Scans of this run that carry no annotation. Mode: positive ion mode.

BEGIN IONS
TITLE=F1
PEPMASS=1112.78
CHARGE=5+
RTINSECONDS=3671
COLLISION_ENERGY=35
958.97 100
1225.27 83
1282.00 73
1196.31 69
1343.74 67
1438.04 64
1192.61 57
1053.29 48
1075.73 47
1220.81 46
1201.78 45
1090.78 45
1230.93 44
1097.04 44
1073.30 44
1167.47 44
998.48 38
1253.67 36
953.23 35
1171.37 33
1092.89 32
1094.49 32
1191.60 31
1215.49 30
1332.08 28
1274.08 28
1130.03 27
1170.57 25
1081.98 24
1047.51 24
1048.85 24
959.63 24
1213.38 24
1556.48 24
1216.82 23
950.93 23
END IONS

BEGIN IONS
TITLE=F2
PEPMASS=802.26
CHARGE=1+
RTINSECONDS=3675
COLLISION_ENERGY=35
632.37 100
633.33 25
616.37 19
631.68 7
617.48 5
786.63 5
783.66 4
445.33 4
446.52 3
674.95 3
743.01 3
END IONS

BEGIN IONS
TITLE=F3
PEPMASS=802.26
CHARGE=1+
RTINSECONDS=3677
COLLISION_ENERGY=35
632.39 100
633.48 40
616.28 27
783.62 8
617.45 8
784.42 7
772.17 6
446.27 5
742.81 4
551.58 3
END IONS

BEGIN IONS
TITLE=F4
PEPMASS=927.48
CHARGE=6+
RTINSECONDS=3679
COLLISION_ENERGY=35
882.52 100
1138.70 60
973.12 57
975.79 52
964.54 51
1033.95 51
1162.56 46
886.60 43
1179.78 42
758.72 42
1090.43 41
884.66 37
897.21 37
1201.78 34
1124.81 33
861.58 32
1008.62 31
1158.13 31
989.70 30
1374.53 29
909.71 28
984.73 28
780.19 26
1183.05 26
828.78 26
900.41 25
991.23 24
908.75 24
881.17 23
759.72 22
1041.77 22
887.79 22
1296.36 21
854.94 20
906.89 20
847.04 20
END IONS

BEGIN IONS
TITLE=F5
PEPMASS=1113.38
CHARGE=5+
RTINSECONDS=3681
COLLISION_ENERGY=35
1225.32 100
1266.65 59
1282.08 51
959.22 50
1203.88 50
1196.80 49
1201.37 44
1252.00 40
1438.40 38
1174.00 38
1171.98 37
1202.88 36
1094.83 34
1272.50 34
1065.72 31
1336.13 31
1045.37 31
878.75 30
1053.33 28
1389.04 27
1262.96 27
1343.73 27
1091.22 27
1249.62 27
850.70 26
1139.25 26
1088.97 25
1180.03 25
963.93 25
973.36 25
1189.51 24
1480.91 24
1439.10 24
1335.00 24
1065.05 23
1254.61 23
END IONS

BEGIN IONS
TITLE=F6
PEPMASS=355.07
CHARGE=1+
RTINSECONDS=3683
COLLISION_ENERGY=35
266.97 100
284.96 15
339.02 4
337.00 3
END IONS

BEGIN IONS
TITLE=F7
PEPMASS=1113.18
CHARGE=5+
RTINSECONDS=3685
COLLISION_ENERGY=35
1225.15 100
1221.37 65
1053.61 58
1202.46 57
1171.77 54
1438.97 40
1437.81 39
1429.87 39
1334.88 38
1191.69 37
1060.47 37
1321.34 36
959.50 36
1201.31 36
1753.83 35
1281.90 31
1138.31 31
1187.71 30
1158.47 29
1095.01 28
1345.36 28
1380.69 28
1180.47 27
1045.64 26
1253.49 26
1344.73 26
1176.58 25
1090.71 25
1307.88 24
659.63 24
1212.08 24
1226.06 24
1089.98 24
1505.98 23
1650.78 23
1197.72 23
END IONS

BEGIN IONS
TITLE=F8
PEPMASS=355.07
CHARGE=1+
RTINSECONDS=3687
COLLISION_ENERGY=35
267.00 100
285.07 14
339.04 4
END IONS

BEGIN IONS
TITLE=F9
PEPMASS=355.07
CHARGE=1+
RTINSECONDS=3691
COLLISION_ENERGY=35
267.10 100
284.92 14
339.10 4
END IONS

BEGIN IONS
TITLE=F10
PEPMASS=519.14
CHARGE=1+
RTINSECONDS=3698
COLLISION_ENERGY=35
500.90 100
281.16 66
503.06 48
472.91 16
482.94 15
518.80 14
459.84 11
453.28 11
478.06 9
499.08 9
477.16 7
501.84 7
474.97 6
490.79 6
475.87 5
429.03 5
506.16 5
425.01 5
479.19 4
495.72 4
473.80 4
458.52 4
471.19 3
510.30 3
300.92 3
END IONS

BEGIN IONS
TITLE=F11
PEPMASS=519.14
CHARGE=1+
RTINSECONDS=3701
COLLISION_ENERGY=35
281.03 100
501.00 68
500.36 38
459.91 16
502.00 16
298.44 15
472.70 14
503.06 14
482.38 14
483.36 14
477.81 11
458.94 10
499.01 10
474.89 10
463.32 10
453.22 7
473.84 7
415.10 6
475.63 5
341.23 5
405.17 5
509.91 4
450.87 4
494.98 4
412.05 4
461.58 4
338.39 4
460.66 3
355.17 3
454.83 3
419.31 3
END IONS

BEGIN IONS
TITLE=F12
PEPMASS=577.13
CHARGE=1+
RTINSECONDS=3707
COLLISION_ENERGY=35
558.89 100
355.09 52
220.97 33
281.19 23
518.03 23
414.99 23
530.90 22
540.49 17
576.76 15
556.58 14
488.72 13
266.94 10
541.14 9
532.46 8
487.30 7
508.82 7
249.21 7
559.73 6
528.08 6
536.09 6
519.79 6
511.07 6
393.06 6
470.04 5
505.74 5
356.94 5
489.33 5
497.74 5
513.39 4
395.03 4
514.18 4
298.68 4
401.14 4
504.35 4
373.00 3
408.91 3
END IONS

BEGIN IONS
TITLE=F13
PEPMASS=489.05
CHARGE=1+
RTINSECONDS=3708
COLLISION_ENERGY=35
401.00 100
470.94 21
470.30 7
430.02 6
472.01 5
END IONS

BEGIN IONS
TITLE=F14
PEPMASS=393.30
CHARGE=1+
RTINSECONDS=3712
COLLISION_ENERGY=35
374.86 100
375.83 17
352.21 13
357.16 10
373.06 10
346.82 9
351.34 8
281.14 7
333.16 7
299.09 7
347.88 5
364.96 5
333.88 4
366.11 4
376.65 4
348.85 4
END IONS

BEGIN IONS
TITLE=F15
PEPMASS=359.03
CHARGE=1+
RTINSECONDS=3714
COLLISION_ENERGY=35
340.98 100
269.08 12
270.03 11
327.03 10
317.93 9
271.11 6
358.87 6
268.09 5
342.41 4
287.19 3
285.39 3
END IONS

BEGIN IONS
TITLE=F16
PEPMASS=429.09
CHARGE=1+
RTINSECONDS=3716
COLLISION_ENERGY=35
341.10 100
410.89 9
358.81 7
319.01 6
357.88 3
END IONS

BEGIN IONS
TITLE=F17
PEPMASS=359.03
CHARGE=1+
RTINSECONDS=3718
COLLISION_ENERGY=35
341.03 100
269.99 24
269.04 14
271.02 9
327.05 8
358.78 7
317.99 4
342.13 4
314.91 3
267.94 3
END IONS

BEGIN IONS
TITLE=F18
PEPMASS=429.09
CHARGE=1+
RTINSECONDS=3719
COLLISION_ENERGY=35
341.01 100
410.98 7
358.77 7
318.93 6
358.06 5
END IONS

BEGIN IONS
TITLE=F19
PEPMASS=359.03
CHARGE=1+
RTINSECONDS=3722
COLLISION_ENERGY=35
341.02 100
270.11 16
268.98 11
327.11 8
271.15 6
267.70 4
342.17 4
317.87 3
313.12 3
END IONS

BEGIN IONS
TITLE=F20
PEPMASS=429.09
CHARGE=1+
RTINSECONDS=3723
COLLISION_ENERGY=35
341.09 100
410.83 9
358.79 7
318.98 6
357.97 3
END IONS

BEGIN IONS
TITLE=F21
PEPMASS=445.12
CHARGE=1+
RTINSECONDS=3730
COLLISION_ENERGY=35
429.08 100
341.07 21
427.00 14
408.87 4
END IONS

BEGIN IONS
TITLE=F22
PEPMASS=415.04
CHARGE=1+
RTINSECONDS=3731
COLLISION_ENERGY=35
326.99 100
396.81 13
344.52 10
399.05 4
END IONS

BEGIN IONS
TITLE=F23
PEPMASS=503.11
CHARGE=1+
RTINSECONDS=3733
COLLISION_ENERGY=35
281.09 100
415.15 27
484.96 11
341.04 10
221.19 7
484.33 6
298.77 5
297.78 4
END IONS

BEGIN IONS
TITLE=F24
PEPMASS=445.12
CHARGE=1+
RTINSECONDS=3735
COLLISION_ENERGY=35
429.02 100
341.14 17
426.86 16
END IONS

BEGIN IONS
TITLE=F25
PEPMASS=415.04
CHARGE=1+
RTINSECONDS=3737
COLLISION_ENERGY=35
326.96 100
396.86 13
344.76 8
399.04 5
END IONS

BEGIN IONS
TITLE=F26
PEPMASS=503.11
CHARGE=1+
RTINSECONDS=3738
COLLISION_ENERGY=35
281.11 100
415.01 29
341.11 14
484.87 13
298.67 11
221.12 7
485.74 3
END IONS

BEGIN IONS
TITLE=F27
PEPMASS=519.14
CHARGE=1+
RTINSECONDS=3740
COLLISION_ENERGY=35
281.16 100
500.71 42
503.02 40
482.91 19
501.61 17
415.18 8
477.89 8
472.64 7
459.79 7
518.83 6
298.77 5
481.71 5
341.14 4
461.24 4
480.80 3
465.74 3
END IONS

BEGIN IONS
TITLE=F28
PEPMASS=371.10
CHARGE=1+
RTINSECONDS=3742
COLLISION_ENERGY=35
355.11 100
352.89 15
354.02 4
129.09 3
258.94 3
282.00 3
147.03 3
END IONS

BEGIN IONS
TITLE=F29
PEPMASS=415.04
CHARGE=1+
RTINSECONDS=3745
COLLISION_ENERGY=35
327.02 100
344.64 11
396.87 10
399.02 4
END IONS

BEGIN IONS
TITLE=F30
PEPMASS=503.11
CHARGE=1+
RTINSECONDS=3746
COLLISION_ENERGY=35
281.08 100
415.15 28
341.11 10
484.72 10
221.03 10
298.53 7
466.68 4
END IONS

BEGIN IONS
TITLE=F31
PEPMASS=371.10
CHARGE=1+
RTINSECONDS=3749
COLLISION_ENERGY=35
355.04 100
352.79 14
281.93 3
END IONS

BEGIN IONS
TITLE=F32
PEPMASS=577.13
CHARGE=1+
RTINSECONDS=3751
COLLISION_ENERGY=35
355.13 100
558.69 70
281.02 68
221.08 66
415.04 53
540.97 23
530.67 17
541.74 17
488.82 16
401.01 15
557.05 14
576.91 13
550.66 12
535.56 10
266.90 8
327.13 8
559.82 8
463.02 8
412.84 8
499.89 7
421.81 7
514.66 6
294.86 5
517.88 5
450.91 5
348.73 5
392.62 5
549.91 4
498.59 4
489.70 4
529.97 4
474.19 3
533.56 3
540.06 3
505.05 3
END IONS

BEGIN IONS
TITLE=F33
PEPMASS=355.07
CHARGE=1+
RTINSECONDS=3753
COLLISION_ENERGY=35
266.95 100
284.85 14
339.07 5
END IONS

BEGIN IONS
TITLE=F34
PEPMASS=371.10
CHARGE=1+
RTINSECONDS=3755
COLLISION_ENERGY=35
355.10 100
352.90 10
129.05 4
END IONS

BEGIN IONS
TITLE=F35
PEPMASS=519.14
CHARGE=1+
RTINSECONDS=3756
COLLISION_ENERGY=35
281.19 100
500.78 63
503.03 48
482.94 34
501.78 28
477.97 19
519.00 10
472.61 9
415.23 9
499.25 8
473.56 8
220.99 7
341.24 7
447.35 7
510.00 6
455.82 5
298.32 5
296.51 5
491.99 4
421.02 4
392.83 3
466.24 3
END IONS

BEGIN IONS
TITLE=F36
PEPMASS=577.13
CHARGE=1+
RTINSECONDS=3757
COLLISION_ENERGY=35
558.85 100
221.10 71
415.12 69
355.02 69
281.22 67
557.79 40
531.35 30
489.07 26
267.05 22
544.96 16
542.11 15
280.55 14
559.85 13
250.91 12
265.14 11
401.01 10
513.99 10
422.98 8
540.41 8
238.64 7
470.11 7
298.47 7
475.62 7
541.13 6
445.00 6
496.14 5
545.71 5
295.11 5
450.94 5
508.81 4
538.55 4
402.82 4
448.29 4
502.18 3
562.05 3
521.96 3
END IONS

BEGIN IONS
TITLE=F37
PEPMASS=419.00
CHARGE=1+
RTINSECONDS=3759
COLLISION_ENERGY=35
401.06 100
400.39 27
330.04 27
403.15 20
377.76 11
402.01 11
418.76 9
382.84 9
331.06 8
372.78 8
328.99 6
327.99 6
390.49 5
318.30 4
398.89 4
387.08 4
347.38 3
END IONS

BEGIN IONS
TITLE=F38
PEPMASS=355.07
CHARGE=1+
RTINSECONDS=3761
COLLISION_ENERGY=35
267.00 100
284.83 14
339.04 4
336.78 4
END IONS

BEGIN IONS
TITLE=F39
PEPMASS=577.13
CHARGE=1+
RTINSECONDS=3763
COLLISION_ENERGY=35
355.05 100
281.03 86
221.14 83
559.17 58
415.11 57
558.47 55
489.15 39
540.78 34
513.03 24
530.64 21
267.06 19
294.95 15
401.05 14
532.61 12
541.98 12
531.55 12
249.09 11
205.14 9
502.98 7
467.23 7
207.07 6
462.97 6
499.32 6
473.91 6
492.11 5
460.97 5
481.69 5
574.84 5
500.88 5
520.22 5
560.04 5
264.99 5
359.50 5
285.00 4
535.80 4
450.06 4
END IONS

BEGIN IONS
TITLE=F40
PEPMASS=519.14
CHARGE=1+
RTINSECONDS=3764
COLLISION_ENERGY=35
281.20 100
500.74 69
503.13 45
472.66 29
502.22 15
501.45 15
483.01 11
415.35 9
473.85 9
518.89 9
360.18 9
478.09 9
298.67 8
486.81 8
482.25 7
455.85 6
457.00 6
500.04 5
475.88 4
466.87 4
222.96 4
382.88 4
404.76 4
357.58 4
481.03 4
362.08 4
474.97 3
490.73 3
END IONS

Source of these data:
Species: Homo sapiens
MS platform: Thermo LTQ XL
Study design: In-gel proteomic characterization of pooled exercise-induced sweat to deepen coverage of the sweat protein content. Pooled sweat was separated on two SDS-PAGE gels with different loading (peptide-based vs protein-based), and gel slices were analysed.
Preparation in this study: Sweat pooled, frozen, lyophilized; SDS-PAGE in 2 gels (175 ug peptides or 2 ug protein), slices excised, in-gel digested, reversed-phase nanoLC-MS/MS (Easy-Spray PepMap) on LTQ XL.
Sample: method: gel loaded with 2ug_Protein; treatment: exercise on treadmill; material: sweat; fraction: gel slice C
Title: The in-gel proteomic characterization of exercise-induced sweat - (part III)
